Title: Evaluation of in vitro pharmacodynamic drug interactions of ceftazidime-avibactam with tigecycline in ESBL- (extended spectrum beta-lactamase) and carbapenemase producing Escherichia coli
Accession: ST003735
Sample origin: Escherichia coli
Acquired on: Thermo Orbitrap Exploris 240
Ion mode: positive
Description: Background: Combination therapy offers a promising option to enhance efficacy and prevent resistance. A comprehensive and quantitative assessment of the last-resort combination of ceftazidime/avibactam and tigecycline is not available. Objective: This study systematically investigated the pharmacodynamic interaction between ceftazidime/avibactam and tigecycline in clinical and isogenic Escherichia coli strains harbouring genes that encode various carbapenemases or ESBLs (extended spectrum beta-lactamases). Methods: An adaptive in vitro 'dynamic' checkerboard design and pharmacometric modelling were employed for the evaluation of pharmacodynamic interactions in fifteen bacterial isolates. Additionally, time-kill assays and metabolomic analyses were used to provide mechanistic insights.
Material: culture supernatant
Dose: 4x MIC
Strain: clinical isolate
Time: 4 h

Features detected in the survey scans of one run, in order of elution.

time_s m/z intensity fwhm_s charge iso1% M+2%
391 521.271 2.1e6 6 1 24 -
391 313.121 9.1e5 6 - - -
391 387.260 6.7e5 7 1 27 -
392 376.186 2.2e6 8 1 21 -
392 90.055 1.4e6 19 - - -
392 74.060 1.2e6 11 - - -
392 419.250 8.0e5 8 1 24 -
392 416.179 8.0e5 6 1 31 -
393 148.097 1.3e6 18 - - -
393 432.153 7.7e5 6 - - -
393 598.318 6.4e5 11 - - -
393 478.206 6.1e5 11 - - -
394 331.197 3.7e6 6 1 12 -
394 199.108 7.7e5 14 - - -
394 369.153 7.5e5 7 - - -
395 412.182 1.7e6 6 1 21 -
395 353.179 9.3e5 7 - - -
395 214.155 7.4e5 14 - - -
395 175.108 6.0e5 8 - - -
396 133.032 3.0e6 15 - - -
396 448.276 2.0e6 5 1 17 -
396 245.161 1.6e6 6 1 15 -
396 529.261 1.1e6 6 1 31 -
396 455.250 9.5e5 9 1 18 -
396 241.155 9.0e5 38 - - -
397 529.297 2.9e6 7 1 23 -
397 173.128 8.5e5 25 - - -
397 518.318 7.7e5 14 1 26 -
398 421.265 1.6e6 6 1 20 -
398 83.049 1.3e6 6 - - -
398 405.156 1.3e6 6 - - -
398 82.065 8.2e5 5 - - -
398 551.279 7.7e5 7 - - -
398 435.281 6.9e5 5 - - -
398 403.255 6.9e5 6 - - -
398 460.276 5.8e5 5 - - -
399 316.186 5.7e6 29 1 19 -
399 326.168 3.0e6 6 1 15 -
399 342.142 2.4e6 6 1 12 -
399 119.083 1.3e6 11 - - -
399 308.158 1.2e6 6 - - -
399 324.132 9.1e5 6 - - -
399 287.179 7.9e5 8 - - -
399 319.205 7.2e5 14 - - -
399 403.140 6.4e5 6 - - -
399 340.184 5.8e5 7 - - -
399 80.049 5.3e5 13 - - -
400 275.207 2.0e6 48 1 15 -
400 245.149 1.2e6 8 - - -
400 380.179 1.1e6 5 - - -
400 661.376 1.1e6 5 - - -
400 118.103 1.1e6 5 - - -
400 354.142 9.9e5 8 - - -
400 313.133 8.6e5 20 - - -
400 365.179 8.4e5 9 - - -
400 401.155 7.9e5 6 - - -
400 396.153 7.8e5 5 - - -
400 381.153 6.7e5 7 - - -
400 715.386 6.1e5 5 - - -
400 521.260 5.5e5 6 - - -
401 156.077 1.2e6 7 - - -
401 359.145 8.0e5 5 - - -
401 409.205 6.6e5 6 - - -
401 445.265 5.9e5 5 - - -
401 721.387 5.5e5 14 - - -
401 318.202 4.8e6 11 - - -
401 300.203 4.1e6 9 1 18 -
401 123.103 4.0e6 11 - - -
401 76.094 2.6e6 12 - - -
401 553.334 2.1e6 17 1 28 -
401 429.270 1.6e6 6 1 21 -
401 475.222 1.0e6 5 1 30 -
401 535.227 7.8e5 14 1 47 -
401 383.240 7.5e5 8 - - -
401 705.353 5.4e5 6 - - -
402 245.124 8.0e5 11 - - -
402 316.197 5.2e5 6 - - -
403 198.124 4.7e6 9 1 11 -
403 181.097 1.6e6 9 - - -
403 178.086 1.3e6 6 - - -
403 312.166 1.3e6 7 - - -
403 366.127 8.9e5 5 - - -
403 683.371 8.3e5 10 1 45 -
404 116.067 4.8e6 4 - - -
404 344.145 3.8e6 7 1 14 -
404 459.208 2.3e6 6 1 23 -
404 305.113 1.3e6 6 - - -
404 600.334 8.0e5 10 - - -
405 484.287 3.2e6 6 1 20 -
405 483.169 6.2e5 5 - - -
406 116.054 1.9e6 7 - - -
406 519.253 1.9e6 15 1 29 -
406 431.250 1.0e6 7 - - -
407 292.165 4.4e6 9 1 21 -
407 260.160 2.4e6 6 1 16 -
407 171.113 8.5e5 8 - - -
407 131.081 7.6e5 11 - - -
407 70.073 7.6e5 14 - - -
407 375.224 6.6e5 6 - - -
409 200.114 2.2e6 7 - - -
409 68.049 6.8e5 6 - - -
409 440.214 6.2e5 9 - - -
410 274.176 4.6e6 6 1 13 -
410 228.145 3.8e6 7 1 9 -
410 461.260 3.6e6 7 1 22 -
410 330.202 2.3e6 7 1 14 -
410 74.078 1.2e6 15 - - -
410 376.190 8.7e5 7 - - -
410 568.308 5.8e5 11 - - -
411 118.075 5.1e6 17 1 7 -
411 412.190 1.2e6 6 - - -
411 199.144 1.1e6 4 - - -
411 223.108 8.6e5 7 - - -
411 633.381 8.2e5 6 - - -
411 339.166 8.0e5 6 - - -
411 570.324 7.9e5 9 - - -
411 413.203 7.3e5 6 - - -
412 228.419 9.4e5 12 - - -
412 417.234 6.3e5 6 - - -
413 116.088 4.4e6 5 - - -
413 286.212 4.0e6 7 - - -
413 645.417 1.2e6 7 - - -
413 72.080 1.2e6 7 - - -
413 182.081 1.2e6 6 - - -
413 247.129 1.0e6 6 - - -
413 71.062 8.2e5 12 - - -
413 574.344 7.6e5 8 - - -
413 631.365 6.8e5 6 - - -
414 424.207 7.0e6 6 1 22 -
414 640.354 6.1e6 5 1 32 -
414 213.160 5.6e6 6 1 14 -
414 741.399 5.2e6 5 1 37 -
414 702.402 4.5e6 5 1 44 -
414 398.168 3.8e6 5 1 18 -
414 185.165 3.2e6 5 - - -
414 572.328 3.0e6 6 1 22 -
414 365.179 1.8e6 8 - - -
414 475.276 1.5e6 6 - - -
414 677.349 1.4e6 6 - - -
414 746.428 1.3e6 5 - - -
414 361.210 1.2e6 5 - - -
414 517.297 1.0e6 6 - - -
414 148.060 9.6e5 5 - - -
414 675.391 7.3e5 7 - - -
414 381.153 6.9e5 8 - - -
414 142.086 6.8e5 23 - - -
414 638.339 6.1e5 5 - - -
414 261.144 6.1e5 7 - - -
414 724.384 5.6e5 4 - - -
414 342.202 5.2e5 7 - - -
415 318.144 6.3e6 8 1 19 -
415 717.402 6.2e6 5 1 42 -
415 117.067 4.6e6 16 - - -
415 514.172 8.7e5 5 - - -
415 555.313 7.4e5 9 - - -
415 458.192 3.5e6 6 1 20 -
415 143.118 3.2e6 9 - - -
415 312.166 1.3e6 6 - - -
415 739.384 1.1e6 4 - - -
415 68.049 9.7e5 9 - - -
415 399.108 8.4e5 10 - - -
415 359.194 7.0e5 7 - - -
415 400.255 6.3e5 6 - - -
416 715.386 5.2e6 4 1 32 -
416 380.179 4.4e6 5 1 16 -
416 116.077 1.5e6 9 - - -
416 700.386 1.5e6 5 1 34 -
416 396.153 1.4e6 5 - - -
416 228.416 1.0e6 7 - - -
416 737.368 8.5e5 6 - - -
416 515.281 8.2e5 5 - - -
417 116.055 2.8e6 7 - - -
417 346.197 2.5e6 6 - - -
417 744.412 1.6e6 7 1 39 -
417 271.129 1.6e6 6 - - -
417 570.312 1.1e6 4 - - -
418 503.270 7.8e5 5 - - -
419 240.134 1.7e6 10 - - -
420 116.074 5.3e6 11 - - -
420 187.108 3.0e6 21 - - -
420 275.124 2.3e6 5 - - -
420 366.177 1.9e6 7 1 19 -
420 116.088 1.8e6 6 - - -
420 195.087 1.8e6 12 - - -
420 442.197 1.5e6 5 1 40 -
420 451.218 1.3e6 5 - - -
420 513.237 9.6e5 7 1 32 -
420 384.155 6.1e5 5 - - -
421 507.244 1.5e6 14 1 26 -
422 237.087 5.2e6 10 1 12 -
423 279.137 6.5e6 6 1 14 4
423 495.244 2.0e6 5 1 21 -
423 400.219 1.7e6 8 - - -
423 402.213 1.5e6 7 1 25 -
423 177.102 7.2e5 5 - - -
423 431.250 7.2e5 10 - - -
423 347.171 6.5e5 9 - - -
424 281.160 2.8e6 8 1 15 -
424 409.205 1.5e6 14 - - -
424 491.253 6.4e5 5 - - -
424 229.143 6.0e5 6 - - -
425 378.169 3.0e6 5 1 15 -
425 509.260 1.3e6 5 1 22 -
425 146.060 5.3e5 11 - - -
426 267.134 1.1e6 8 1 19 -
426 246.145 9.3e5 6 - - -
426 446.189 5.7e5 6 - - -
427 382.197 4.0e6 9 1 23 -
427 599.339 9.3e5 13 - - -
427 317.182 6.3e5 7 - - -
427 374.192 5.6e5 7 - - -
428 217.118 1.3e6 17 1 12 -
428 566.292 1.1e6 7 1 31 -
428 302.182 1.1e6 6 - - -
428 304.169 1.1e6 11 1 17 -
428 417.180 8.8e5 6 1 28 -
428 339.166 6.7e5 6 1 23 -
428 459.256 6.2e5 6 - - -
428 310.176 5.2e5 12 - - -
428 358.160 2.1e6 5 1 15 -
428 104.053 1.7e6 11 - - -
428 477.237 1.0e6 10 - - -
428 230.092 1.0e6 14 - - -
428 470.261 8.5e5 7 - - -
428 173.092 7.7e5 7 - - -
429 272.197 6.5e6 6 1 12 -
429 399.235 5.5e6 7 1 18 5
429 496.287 1.8e6 8 1 21 -
429 371.229 1.4e6 6 1 29 -
429 489.255 9.1e5 18 - - -
429 356.145 8.5e5 7 - - -
429 286.176 6.5e5 11 - - -
430 463.216 1.2e6 8 1 22 -
431 513.281 3.8e6 9 1 26 -
431 313.121 9.8e5 7 - - -
431 288.119 5.9e5 5 - - -
432 143.118 2.9e6 7 1 7 -
432 523.239 1.3e6 5 1 27 -
432 171.113 1.3e6 7 - - -
432 321.168 1.0e6 6 - - -
432 74.060 5.8e5 10 - - -
434 557.260 5.0e6 6 1 30 -
434 70.064 2.9e6 6 - - -
434 280.131 1.7e6 6 - - -
434 301.115 1.1e6 6 - - -
434 220.131 1.0e6 9 - - -
434 69.784 7.5e5 6 - - -
434 622.307 5.2e5 5 - - -
435 568.297 1.2e6 7 1 29 -
435 120.065 1.1e6 65 - - -
435 60.043 6.0e5 10 - - -
436 90.055 1.5e6 24 - - -
436 87.100 1.2e6 11 - - -
436 607.308 6.9e5 6 - - -
437 329.182 5.9e6 6 1 13 -
437 447.245 4.0e6 6 1 22 -
437 692.360 2.0e6 5 1 42 -
437 475.240 7.2e5 6 - - -
437 350.174 5.3e5 5 - - -
437 469.226 5.2e5 5 - - -
438 571.417 3.1e6 7 1 25 -
438 260.160 1.5e6 5 - - -
438 527.282 1.4e6 23 1 24 -
438 251.114 1.3e6 6 - - -
438 400.219 1.2e6 7 1 17 -
438 360.154 6.9e5 7 - - -
438 351.164 6.9e5 5 - - -
438 746.455 6.7e5 7 1 38 -
438 594.360 6.5e5 6 - - -
438 219.126 5.5e5 9 - - -
439 626.350 2.7e6 6 1 33 6
439 404.227 1.8e6 5 1 23 -
439 795.471 1.6e6 5 1 39 -
439 357.213 1.3e6 24 - - -
439 69.070 1.2e6 6 - - -
439 302.171 9.9e5 21 1 12 -
439 221.138 9.3e5 10 - - -
439 305.113 7.6e5 6 - - -
439 685.423 7.4e5 5 - - -
439 420.200 6.3e5 5 - - -
439 763.481 5.8e5 4 - - -
440 272.197 4.9e6 6 1 15 -
440 452.190 3.4e6 7 1 20 -
440 613.366 2.4e6 6 1 34 -
440 304.169 1.4e6 6 - - -
440 827.461 5.7e5 4 - - -
440 849.442 5.2e5 5 - - -
441 338.171 2.9e6 6 1 18 -
441 385.219 9.9e5 6 - - -
441 428.214 9.7e5 6 1 19 -
441 468.281 9.1e5 14 1 31 -
441 274.176 8.5e5 9 - - -
441 303.202 7.7e5 7 - - -
441 373.208 7.5e5 7 - - -
441 383.241 7.1e5 7 - - -
441 498.138 6.5e5 6 - - -
441 358.208 5.8e5 6 1 28 -
442 192.086 4.3e6 12 - - -
442 283.126 2.3e6 7 1 15 -
442 410.203 1.9e6 6 1 17 -
442 173.092 1.5e6 5 - - -
442 331.208 1.3e6 6 - - -
442 175.090 8.4e5 6 - - -
442 133.032 1.9e6 21 - - -
442 409.171 1.1e6 11 1 19 -
442 225.123 8.1e5 10 - - -
442 353.182 5.8e5 7 - - -
443 330.059 2.3e6 5 - - -
443 506.333 8.5e5 5 1 31 -
443 500.355 8.2e5 7 1 33 -
443 461.260 6.9e5 9 - - -
444 471.256 2.4e6 13 1 24 8
444 197.128 2.4e6 7 1 13 -
444 526.323 1.8e6 12 - - -
444 404.179 1.4e6 5 1 20 -
444 493.238 1.1e6 13 1 31 -
444 242.150 8.2e5 6 - - -
444 475.239 6.6e5 6 1 32 -
445 401.287 2.8e6 6 1 20 -
445 371.228 1.9e6 6 1 22 -
445 612.334 8.1e5 24 - - -
445 452.213 5.5e5 7 - - -
445 502.287 5.3e5 4 - - -
445 337.150 5.2e5 7 - - -
446 460.312 5.4e6 5 1 21 -
446 312.153 2.9e6 5 1 12 -
446 299.100 1.8e6 6 1 23 -
446 313.121 9.1e5 7 - - -
446 454.302 8.9e5 15 - - -
446 440.214 7.0e5 7 1 28 -
446 154.086 6.4e5 15 - - -
446 673.354 6.1e5 5 - - -
447 581.328 4.1e6 4 1 27 -
447 376.127 2.7e6 5 1 18 -
447 509.211 2.7e6 4 1 19 -
447 489.303 1.4e6 4 1 33 -
447 143.081 1.4e6 6 - - -
447 271.153 1.2e6 4 - - -
447 629.328 1.2e6 4 - - -
447 241.116 8.2e5 6 - - -
447 438.174 6.4e5 4 - - -
448 201.123 5.4e6 7 1 12 -
448 452.190 3.3e6 5 1 19 7
448 74.060 1.8e6 6 - - -
448 291.074 9.4e5 4 - - -
448 400.208 9.4e5 7 1 30 -
448 404.169 9.1e5 5 - - -
448 275.139 6.6e5 5 - - -
448 650.290 6.5e5 6 1 30 -
448 565.237 5.2e5 4 - - -
449 183.113 7.0e6 6 1 9 -
449 366.083 2.5e6 3 - - -
449 166.058 1.5e6 12 - - -
449 285.101 9.0e5 6 - - -
449 221.138 8.6e5 5 - - -
449 373.281 8.1e5 13 - - -
449 293.163 7.7e5 5 - - -
449 220.131 7.0e5 6 - - -
449 383.100 5.8e5 5 - - -
449 155.118 5.4e5 6 - - -
449 308.112 5.4e5 3 - - -
449 507.211 5.3e5 5 - - -
450 513.172 4.2e6 4 - - -
450 323.057 2.8e6 5 1 10 7
450 622.164 2.2e6 4 - - -
450 346.197 2.1e6 5 1 14 -
450 265.035 1.5e6 5 - - -
450 433.219 1.3e6 6 1 24 -
451 345.144 6.7e6 6 1 19 -
451 90.055 1.5e6 28 - - -
451 147.044 1.4e6 12 1 17 -
451 123.044 1.3e6 13 1 10 -
451 521.117 1.3e6 4 - - -
451 514.075 1.1e6 5 1 20 15
451 714.190 6.7e5 5 - - -
451 384.153 5.3e5 6 - - -
452 136.075 6.6e6 9 1 8 -
452 117.074 3.8e6 5 - - -
452 188.101 2.3e6 11 1 6 -
452 210.064 9.1e5 5 - - -
452 119.049 8.3e5 11 1 13 -
452 490.146 7.2e5 6 1 23 -
452 171.075 5.4e5 12 - - -
453 420.153 4.3e6 6 1 21 8
453 333.084 2.0e6 5 - - -
453 284.100 9.3e5 5 - - -
453 62.060 7.7e5 9 - - -
453 371.040 7.7e5 5 - - -
453 477.022 7.1e5 5 - - -
453 382.137 4.0e6 5 1 17 8
453 440.166 1.3e6 5 1 19 -
453 555.133 1.3e6 5 1 21 -
453 458.109 1.1e6 6 1 18 -
453 182.083 9.5e5 6 - - -
453 517.177 8.4e5 6 1 21 -
453 420.093 8.0e5 5 - - -
453 593.088 7.7e5 5 1 20 -
453 297.048 6.4e5 6 - - -
454 335.004 5.3e6 6 1 11 15
454 259.092 1.9e6 6 1 12 -
